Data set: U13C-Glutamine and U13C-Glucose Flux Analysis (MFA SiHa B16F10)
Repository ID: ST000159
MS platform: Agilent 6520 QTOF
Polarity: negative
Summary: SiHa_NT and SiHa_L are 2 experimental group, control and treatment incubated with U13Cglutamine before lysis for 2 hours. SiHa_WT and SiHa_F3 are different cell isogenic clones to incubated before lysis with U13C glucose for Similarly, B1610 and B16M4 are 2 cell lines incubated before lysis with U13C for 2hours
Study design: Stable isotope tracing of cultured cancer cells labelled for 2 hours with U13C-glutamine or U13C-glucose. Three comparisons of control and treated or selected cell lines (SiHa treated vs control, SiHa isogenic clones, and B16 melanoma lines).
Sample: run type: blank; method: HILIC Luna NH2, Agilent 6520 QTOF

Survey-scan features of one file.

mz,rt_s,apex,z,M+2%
285.045,753,8.4e2,-,-
134.972,754,1.6e3,-,-
254.907,754,8.5e2,-,-
306.070,754,8.2e2,-,-
443.135,755,1.0e3,-,-
291.099,755,9.7e2,-,-
152.935,755,8.2e2,-,-
339.032,755,8.2e2,-,-
447.276,756,1.1e3,-,-
416.269,756,9.5e2,-,-
171.139,756,8.0e2,-,-
192.070,757,1.2e3,-,-
227.201,757,8.8e2,-,-
310.899,758,1.2e3,-,-
327.020,758,1.1e3,-,-
442.141,758,8.6e2,-,-
312.988,758,7.7e2,-,-
208.071,759,1.3e3,-,-
433.294,759,1.0e3,-,-
334.146,759,9.1e2,-,-
277.122,759,7.8e2,-,-
255.234,760,1.7e3,-,-
120.039,760,9.1e2,-,-
177.038,761,1.3e3,-,-
463.274,761,7.7e2,-,-
186.972,762,7.9e2,-,-
289.064,763,1.1e3,-,-
306.067,765,1.2e3,-,-
176.930,765,9.0e2,-,-
143.108,766,8.9e2,-,-
198.964,766,8.6e2,-,-
285.047,768,9.4e2,-,-
449.287,768,8.5e2,-,-
442.138,768,7.7e2,-,-
310.897,769,1.1e3,-,-
336.902,769,7.5e2,-,-
192.069,772,1.4e3,-,-
61.989,773,1.2e3,-,-
461.286,773,9.1e2,-,-
193.057,775,1.4e3,-,-
291.103,775,9.4e2,-,-
334.141,776,8.1e2,-,-
331.104,777,1.2e3,-,-
473.289,777,9.4e2,-,-
120.038,777,8.8e2,-,-
288.067,778,1.2e3,-,-
198.963,778,8.9e2,-,-
177.040,779,1.5e3,-,-
193.055,779,1.5e3,-,-
291.099,779,8.1e2,-,-
211.079,780,8.3e2,-,-
489.290,781,8.6e2,-,-
461.283,781,8.2e2,-,-
232.062,781,7.7e2,-,-
289.062,783,1.3e3,-,-
389.118,783,1.1e3,-,-
201.026,783,1.0e3,-,-
137.936,783,9.4e2,-,-
473.284,784,1.1e3,-,-
138.941,784,9.8e2,-,-
202.051,785,8.6e2,-,-
443.138,785,8.4e2,-,-
336.899,786,9.8e2,-,-
293.894,786,7.9e2,-,-
253.020,787,1.6e3,-,-
192.072,787,1.4e3,-,-
306.074,787,1.1e3,-,-
475.297,788,8.7e2,-,-
276.049,790,8.0e2,-,-
581.361,790,7.8e2,-,-
171.139,791,9.3e2,-,-
306.069,792,1.1e3,-,-
285.047,792,9.8e2,-,-
235.112,793,8.1e2,-,-
391.282,794,1.4e3,-,-
186.974,794,9.5e2,-,-
607.383,794,8.2e2,-,-
999.927,795,1.4e3,-,-
432.264,795,1.2e3,-,-
235.178,795,1.1e3,-,-
254.959,796,1.3e3,-,-
339.038,797,7.7e2,-,-
275.104,798,1.1e3,-,-
352.857,798,7.7e2,-,-
347.099,798,7.4e2,-,-
120.037,799,9.1e2,-,-
473.288,801,1.1e3,-,-
233.047,802,1.6e3,-,-
416.268,802,1.2e3,-,-
318.147,802,1.0e3,-,-
475.301,802,9.7e2,-,-
489.293,802,7.4e2,-,-
258.921,803,1.5e3,-,-
291.103,803,8.9e2,-,-
332.088,804,7.7e2,-,-
138.940,805,1.2e3,-,-
196.994,805,9.3e2,-,-
188.941,805,9.1e2,-,-
443.141,805,7.6e2,-,-
293.889,807,1.1e3,-,-
448.263,807,9.5e2,-,-
250.075,808,1.1e3,-,-
146.030,809,1.2e3,-,-
327.020,809,1.1e3,-,-
173.077,809,9.4e2,-,-
274.881,809,8.2e2,-,-
208.070,811,1.2e3,-,-
465.161,811,1.0e3,-,-
249.030,812,1.6e3,-,-
443.131,812,9.0e2,-,-
201.027,813,8.3e2,-,-
177.041,814,1.3e3,-,-
192.902,814,7.7e2,-,-
306.072,815,1.4e3,1,-
607.375,816,9.1e2,-,-
463.277,816,7.7e2,-,-
414.254,818,7.8e2,-,-
459.296,819,7.6e2,-,-
275.107,822,1.4e3,-,-
339.034,823,9.8e2,-,-
294.890,823,9.3e2,-,-
138.939,827,1.1e3,-,-
195.037,827,1.0e3,-,-
171.137,827,8.5e2,-,-
235.179,827,8.5e2,-,-
334.141,827,8.2e2,-,-
177.040,829,1.3e3,-,-
176.929,829,7.7e2,-,-
581.372,829,7.5e2,-,-
253.020,830,1.6e3,-,-
211.077,830,9.2e2,-,-
435.273,830,8.5e2,-,-
214.915,831,1.4e3,-,-
146.036,833,9.8e2,-,-
274.051,833,9.5e2,-,-
137.936,833,9.1e2,-,-
285.048,833,9.0e2,-,-
304.165,833,8.8e2,-,-
150.936,835,1.4e3,-,-
192.068,837,1.0e3,-,-
459.304,837,9.7e2,-,-
194.935,839,1.3e3,-,-
361.189,839,1.1e3,-,-
261.129,839,8.4e2,-,-
196.992,841,9.1e2,-,-
489.289,841,8.4e2,-,-
174.060,842,1.4e3,-,-
345.090,842,1.2e3,-,-
352.854,843,8.3e2,-,-
519.327,843,7.9e2,-,-
477.292,843,7.7e2,-,-
150.933,844,1.3e3,-,-
277.120,844,9.8e2,-,-
311.900,845,8.5e2,-,-
235.179,846,9.6e2,-,-
235.110,846,8.3e2,-,-
370.868,847,1.1e3,-,-
463.280,847,8.6e2,-,-
217.102,847,7.4e2,-,-
261.125,848,7.7e2,-,-
404.231,849,1.1e3,-,-
434.291,849,7.5e2,-,-
134.967,849,7.5e2,-,-
266.151,850,1.0e3,-,-
345.087,850,1.0e3,-,-
331.267,852,9.4e2,-,-
268.899,852,7.9e2,-,-
214.913,853,1.3e3,-,-
194.933,853,1.2e3,-,-
195.034,853,1.1e3,-,-
275.104,854,1.3e3,-,-
448.268,854,1.1e3,-,-
285.047,854,7.4e2,-,-
146.031,855,7.9e2,-,-
391.281,856,8.9e2,-,-
285.097,858,1.2e3,-,-
643.360,858,8.5e2,1,-
370.866,859,1.4e3,-,-
334.144,859,7.9e2,-,-
607.375,859,7.8e2,-,-
289.058,861,8.7e2,-,-
314.023,862,1.1e3,-,-
489.297,862,8.7e2,-,-
345.092,862,7.7e2,-,-
194.938,863,1.5e3,-,-
390.245,863,8.9e2,-,-
304.166,863,8.0e2,-,-
304.063,864,9.1e2,-,-
214.916,865,1.0e3,-,-
235.180,866,9.5e2,-,-
489.289,866,8.2e2,-,-
390.251,868,9.1e2,-,-
418.245,868,7.8e2,-,-
120.035,869,9.1e2,-,-
475.304,870,1.3e3,-,-
275.107,871,1.4e3,-,-
463.279,872,1.0e3,-,-
607.379,872,9.3e2,-,-
473.283,872,8.9e2,-,-
391.273,872,7.7e2,-,-
